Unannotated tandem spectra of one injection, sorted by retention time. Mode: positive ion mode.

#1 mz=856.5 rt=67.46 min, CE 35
289.1 = 1532
324.2 = 2096
336.3 = 948
353.3 = 8734
354.3 = 8656
374.3 = 1997
386.8 = 3508
388.3 = 2076
452.0 = 945
478.8 = 5497
497.1 = 1791
498.5 = 2978
499.2 = 1074
501.5 = 2214
515.8 = 1236
549.5 = 3017
559.2 = 1315
588.1 = 1355
609.6 = 3962
619.3 = 1440
659.1 = 2961
660.3 = 3974
662.4 = 1897
668.4 = 1660
676.9 = 1728
677.9 = 4665
685.8 = 1903
687.5 = 2203
693.4 = 3403
760.4 = 4101
764.6 = 2129
779.7 = 2610
821.9 = 9999
825.1 = 5937
825.7 = 1738
838.7 = 3254

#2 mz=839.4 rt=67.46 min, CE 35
248.1 = 3117
333.0 = 3679
351.1 = 2544
352.3 = 2054
423.0 = 970
425.2 = 1449
466.3 = 1612
487.0 = 1288
505.2 = 1616
511.0 = 2739
609.3 = 1909
642.3 = 4538
651.4 = 2002
652.6 = 1522
668.4 = 3051
676.9 = 3413
677.6 = 7299
695.4 = 691
696.0 = 1368
719.2 = 2263
725.1 = 2239
737.8 = 1271
744.8 = 3686
751.2 = 2208
775.5 = 6069
778.5 = 1431
787.5 = 2079
791.1 = 3593
793.3 = 1710
794.9 = 876
803.9 = 1644
810.6 = 1706
820.1 = 1060
821.3 = 8285
822.9 = 9999
824.0 = 1437

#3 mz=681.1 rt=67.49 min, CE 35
314.1 = 1562
329.1 = 9999
353.0 = 453

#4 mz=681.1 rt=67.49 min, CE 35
260.1 = 321
314.1 = 1350
329.1 = 9999
330.1 = 1208
353.0 = 472

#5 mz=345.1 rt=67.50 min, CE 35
330.0 = 9999
331.0 = 1236

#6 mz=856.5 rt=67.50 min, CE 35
243.8 = 973
332.5 = 1216
352.9 = 1572
354.4 = 9999
414.9 = 1057
420.4 = 716
497.3 = 2822
498.4 = 701
516.1 = 3652
548.3 = 1279
570.7 = 1354
625.3 = 1953
660.1 = 3947
674.3 = 2149
695.2 = 543
742.3 = 1616
758.3 = 2739
776.3 = 702
781.6 = 2744
785.8 = 1559
793.5 = 2469
796.1 = 2462
811.7 = 1672
821.6 = 652
822.3 = 2578
825.3 = 2629
838.0 = 881
839.0 = 6269
839.7 = 1147

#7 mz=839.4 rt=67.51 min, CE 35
276.0 = 1150
373.2 = 521
413.5 = 944
478.6 = 2123
487.2 = 1444
488.9 = 1504
495.1 = 664
559.1 = 803
575.5 = 2912
595.0 = 696
614.4 = 825
632.7 = 1503
640.9 = 3901
647.1 = 1187
662.9 = 2014
667.3 = 2695
672.4 = 1744
674.4 = 2688
677.3 = 1517
755.5 = 1894
759.1 = 1373
780.4 = 802
787.2 = 1082
789.2 = 2181
795.4 = 3881
796.3 = 1993
801.4 = 1863
802.6 = 740
807.3 = 8056
821.2 = 9999

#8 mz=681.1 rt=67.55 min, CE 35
314.1 = 1644
329.1 = 9999
353.0 = 429

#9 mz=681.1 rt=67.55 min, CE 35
314.1 = 1348
329.1 = 9999
330.1 = 1005
353.0 = 460

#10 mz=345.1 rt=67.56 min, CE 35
330.0 = 9999
331.1 = 1225

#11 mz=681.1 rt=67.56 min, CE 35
260.0 = 381
261.0 = 307
314.1 = 1637
315.1 = 1481
316.1 = 661
329.1 = 9999
330.1 = 9516
331.1 = 4306
353.0 = 444
354.0 = 434

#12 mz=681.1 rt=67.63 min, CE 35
314.1 = 1416
315.2 = 301
329.1 = 9999
330.0 = 2134
353.0 = 448

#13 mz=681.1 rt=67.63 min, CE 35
260.1 = 394
314.0 = 1747
315.0 = 1651
316.0 = 1313
329.0 = 9555
330.1 = 9999
331.1 = 9325
353.1 = 448
354.1 = 487
355.0 = 468

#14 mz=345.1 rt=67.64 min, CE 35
330.0 = 9999
331.0 = 1160

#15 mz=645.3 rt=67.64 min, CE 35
476.1 = 429
490.2 = 2032
492.3 = 1592
504.2 = 454
506.2 = 8876
508.2 = 5224
522.1 = 581
595.2 = 656
613.2 = 9110
627.1 = 9999

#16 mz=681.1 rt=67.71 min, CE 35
260.1 = 322
261.1 = 323
314.1 = 1719
315.1 = 1517
316.0 = 1255
329.1 = 9604
330.1 = 9999
331.1 = 8798
353.1 = 352
354.0 = 406
355.1 = 504

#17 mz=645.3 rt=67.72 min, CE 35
476.2 = 385
490.2 = 2086
492.2 = 1324
504.2 = 439
506.2 = 8954
508.2 = 4558
522.2 = 572
595.3 = 1078
613.1 = 9999
627.1 = 9281

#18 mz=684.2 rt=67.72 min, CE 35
261.1 = 380
314.0 = 1504
315.1 = 1537
316.1 = 1293
317.1 = 311
329.1 = 8383
330.1 = 9999
331.0 = 9569
332.1 = 3274
352.9 = 359
354.2 = 485
355.1 = 450

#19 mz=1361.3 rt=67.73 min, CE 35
1002.9 = 1442
1025.6 = 6703
1032.1 = 1442
1175.3 = 9999

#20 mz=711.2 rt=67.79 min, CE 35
260.0 = 361
344.2 = 884
353.0 = 1044
359.0 = 9999

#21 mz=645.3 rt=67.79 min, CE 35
476.1 = 377
490.2 = 1968
492.2 = 1312
496.1 = 371
504.1 = 308
506.2 = 9999
508.1 = 4445
522.2 = 1011
595.2 = 796
613.1 = 9872
627.2 = 8612

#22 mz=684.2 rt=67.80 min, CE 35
260.0 = 325
261.0 = 312
314.0 = 1518
315.1 = 1343
316.0 = 1310
317.1 = 363
329.1 = 7372
330.1 = 9999
331.1 = 9198
332.0 = 3093
353.0 = 394
354.1 = 504
355.1 = 343

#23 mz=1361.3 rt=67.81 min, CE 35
1030.8 = 9999
1033.5 = 8383
1192.4 = 2428
1342.3 = 3825

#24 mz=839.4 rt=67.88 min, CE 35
399.3 = 1567
436.8 = 1215
463.4 = 1671
487.2 = 3010
508.4 = 1045
530.1 = 888
593.0 = 3161
596.2 = 1515
617.7 = 4804
622.7 = 1466
637.7 = 1189
650.0 = 1187
652.2 = 1317
658.4 = 2961
659.4 = 1385
667.0 = 1187
676.1 = 6323
699.2 = 2258
721.3 = 1258
738.2 = 904
745.5 = 1717
750.3 = 1507
760.5 = 9945
761.8 = 1664
763.8 = 3225
778.5 = 1030
785.1 = 1620
793.1 = 6415
795.5 = 1516
803.1 = 5058
807.3 = 2441
812.1 = 1725
820.7 = 9999
821.5 = 7016
822.7 = 3071
829.7 = 2060

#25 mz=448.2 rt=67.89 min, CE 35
215.2 = 440
233.2 = 768
307.2 = 7377
312.3 = 785
387.2 = 853
430.1 = 9999

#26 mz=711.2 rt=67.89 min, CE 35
260.0 = 452
344.0 = 994
353.1 = 1044
359.1 = 9999

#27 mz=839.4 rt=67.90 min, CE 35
251.2 = 966
265.1 = 748
344.2 = 1482
359.1 = 1501
448.2 = 1105
504.1 = 879
523.1 = 2054
547.4 = 1474
550.2 = 746
609.3 = 942
658.2 = 3232
659.5 = 1493
678.1 = 1008
685.4 = 1556
697.7 = 2707
711.3 = 813
743.1 = 619
746.2 = 1354
748.3 = 1074
754.5 = 1738
758.4 = 1146
761.4 = 6972
782.5 = 1550
785.3 = 1798
794.4 = 1996
804.4 = 684
807.4 = 1797
813.2 = 1538
821.6 = 9999
822.8 = 6284
839.3 = 1103

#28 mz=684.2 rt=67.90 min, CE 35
314.0 = 1560
315.0 = 1470
316.1 = 1609
329.1 = 8158
330.1 = 9999
331.0 = 7885
332.0 = 4582
353.1 = 506
354.1 = 355
355.1 = 425

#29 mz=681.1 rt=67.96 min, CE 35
260.1 = 323
314.1 = 1516
329.1 = 9999
353.0 = 463

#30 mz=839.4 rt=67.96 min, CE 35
249.1 = 709
349.3 = 776
407.4 = 948
435.2 = 1542
465.4 = 990
484.2 = 1291
486.9 = 996
514.6 = 1782
562.3 = 928
573.7 = 1620
581.4 = 862
599.6 = 1494
617.7 = 795
640.4 = 1431
643.5 = 798
644.5 = 2756
655.1 = 2588
657.2 = 1081
662.1 = 1981
667.6 = 3325
673.5 = 1335
677.8 = 1814
730.8 = 1116
736.6 = 945
760.4 = 9999
761.3 = 1027
763.1 = 3235
765.6 = 2218
775.2 = 2839
777.1 = 705
793.0 = 7406
794.2 = 1158
820.4 = 7421
821.2 = 6874
822.2 = 1254
825.2 = 1925

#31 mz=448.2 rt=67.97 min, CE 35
215.2 = 456
233.1 = 531
307.2 = 6860
312.3 = 874
387.2 = 728
430.2 = 9999

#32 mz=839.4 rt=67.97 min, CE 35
355.0 = 588
386.2 = 944
389.2 = 1274
393.5 = 581
467.3 = 801
488.9 = 367
516.6 = 623
606.4 = 453
613.8 = 538
629.8 = 1620
659.6 = 2103
665.4 = 836
677.0 = 1238
678.5 = 818
680.9 = 624
723.4 = 762
724.2 = 495
725.5 = 1608
741.5 = 500
760.2 = 956
761.5 = 5512
762.6 = 795
780.4 = 846
782.5 = 886
790.5 = 1146
795.8 = 579
804.1 = 2556
808.4 = 1357
821.3 = 9999
822.3 = 2656

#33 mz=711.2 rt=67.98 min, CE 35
260.1 = 346
344.1 = 1026
353.1 = 1049
359.1 = 9999

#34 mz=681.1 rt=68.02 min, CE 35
314.0 = 1561
329.1 = 9999
353.0 = 443
359.2 = 309

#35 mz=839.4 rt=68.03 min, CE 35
457.2 = 818
465.9 = 583
477.3 = 412
486.4 = 468
487.1 = 522
493.2 = 441
496.3 = 614
502.4 = 1031
529.0 = 1148
536.4 = 868
542.2 = 538
598.7 = 599
616.5 = 397
622.2 = 970
640.2 = 931
647.8 = 478
658.2 = 737
662.2 = 904
673.3 = 644
674.2 = 1399
707.2 = 575
737.5 = 1009
746.8 = 849
760.5 = 9999
761.6 = 3650
763.4 = 627
781.4 = 624
785.3 = 954
789.1 = 422
791.0 = 2573
793.1 = 4065
802.1 = 545
819.5 = 507
820.5 = 9984
821.4 = 4123
825.5 = 633

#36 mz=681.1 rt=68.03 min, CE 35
260.1 = 357
314.0 = 1592
315.0 = 410
329.1 = 9999
330.1 = 2347
353.0 = 472

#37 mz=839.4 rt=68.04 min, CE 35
251.0 = 803
298.4 = 2425
339.1 = 697
405.1 = 983
420.5 = 923
442.3 = 1666
457.2 = 690
488.1 = 1693
503.3 = 3840
529.4 = 389
571.2 = 3486
623.5 = 506
632.3 = 1869
659.4 = 1232
674.2 = 1857
679.1 = 816
697.5 = 865
709.0 = 1518
718.3 = 627
721.7 = 1505
726.5 = 1944
739.1 = 1634
746.3 = 1102
752.6 = 1218
757.5 = 812
761.4 = 9999
762.7 = 2256
780.6 = 2020
786.6 = 746
794.2 = 4826
821.8 = 2087
822.6 = 2384

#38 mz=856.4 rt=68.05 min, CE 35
375.4 = 368
377.1 = 420
393.3 = 1244
411.2 = 580
421.3 = 2351
423.4 = 803
439.1 = 4873
457.1 = 5219
485.3 = 519
571.1 = 318
629.4 = 388
655.1 = 365
671.3 = 512
673.1 = 909
699.1 = 2539
717.0 = 9140
719.2 = 379
747.2 = 621
749.2 = 681
762.3 = 302
763.1 = 685
774.4 = 983
775.1 = 3755
791.9 = 1232
793.0 = 9999
803.0 = 301
820.9 = 475
838.2 = 1242

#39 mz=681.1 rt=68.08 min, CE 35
260.1 = 301
314.0 = 1561
329.1 = 9999
353.1 = 379
359.1 = 851

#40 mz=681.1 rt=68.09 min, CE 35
260.1 = 347
314.1 = 1424
315.1 = 413
329.1 = 9999
330.1 = 3049
353.0 = 467
359.1 = 631

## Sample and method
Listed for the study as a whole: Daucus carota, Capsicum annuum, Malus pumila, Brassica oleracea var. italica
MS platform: LTQ-FT (Thermo Fisher Scientific)
This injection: isolate: KDRI2022_SE62_KP013; organism: Spinacia oleracea; tissue: shoot
Project: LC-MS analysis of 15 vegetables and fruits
